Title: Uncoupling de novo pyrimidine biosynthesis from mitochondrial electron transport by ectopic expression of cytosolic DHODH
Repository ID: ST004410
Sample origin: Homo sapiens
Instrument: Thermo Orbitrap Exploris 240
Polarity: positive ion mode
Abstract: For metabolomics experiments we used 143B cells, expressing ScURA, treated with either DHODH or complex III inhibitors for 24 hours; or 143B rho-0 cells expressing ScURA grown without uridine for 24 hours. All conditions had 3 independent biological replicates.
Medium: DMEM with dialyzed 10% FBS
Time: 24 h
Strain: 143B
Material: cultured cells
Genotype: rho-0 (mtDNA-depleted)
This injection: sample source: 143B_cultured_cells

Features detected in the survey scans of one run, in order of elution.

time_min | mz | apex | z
5.48 | 146.980 | 5.5e4 | -
5.50 | 203.139 | 5.2e5 | 1
5.50 | 244.079 | 2.9e5 | 1
5.50 | 218.114 | 1.1e5 | -
5.51 | 244.129 | 2.9e5 | -
5.51 | 195.088 | 2.2e5 | -
5.51 | 706.539 | 1.4e5 | -
5.51 | 423.183 | 1.0e5 | -
5.53 | 356.218 | 5.2e5 | 1
5.53 | 162.050 | 1.7e5 | -
5.53 | 212.102 | 1.4e5 | -
5.53 | 204.087 | 1.1e5 | -
5.53 | 193.118 | 9.5e4 | -
5.53 | 385.256 | 9.0e4 | -
5.53 | 718.575 | 6.4e4 | 1
5.55 | 126.139 | 4.3e5 | -
5.55 | 118.089 | 3.9e5 | -
5.55 | 72.082 | 1.1e5 | -
5.55 | 212.100 | 1.1e5 | -
5.55 | 118.092 | 1.0e5 | -
5.55 | 126.142 | 9.2e4 | -
5.55 | 784.586 | 7.6e4 | 1
5.55 | 118.104 | 4.9e4 | -
5.56 | 760.585 | 6.6e5 | -
5.56 | 203.103 | 2.2e5 | -
5.56 | 758.570 | 2.1e5 | 1
5.56 | 762.592 | 9.7e4 | -
5.56 | 378.133 | 9.3e4 | -
5.56 | 411.285 | 8.9e4 | -
5.56 | 373.138 | 7.4e4 | -
5.56 | 746.570 | 6.5e4 | -
5.56 | 500.297 | 5.9e4 | -
5.56 | 174.039 | 5.7e4 | -
5.58 | 786.601 | 3.0e5 | 1
5.58 | 746.606 | 1.3e5 | -
5.58 | 205.118 | 7.6e4 | -
5.58 | 703.575 | 5.3e4 | -
5.58 | 301.111 | 5.3e4 | -
5.59 | 195.123 | 4.5e5 | -
5.59 | 733.557 | 1.8e5 | 1
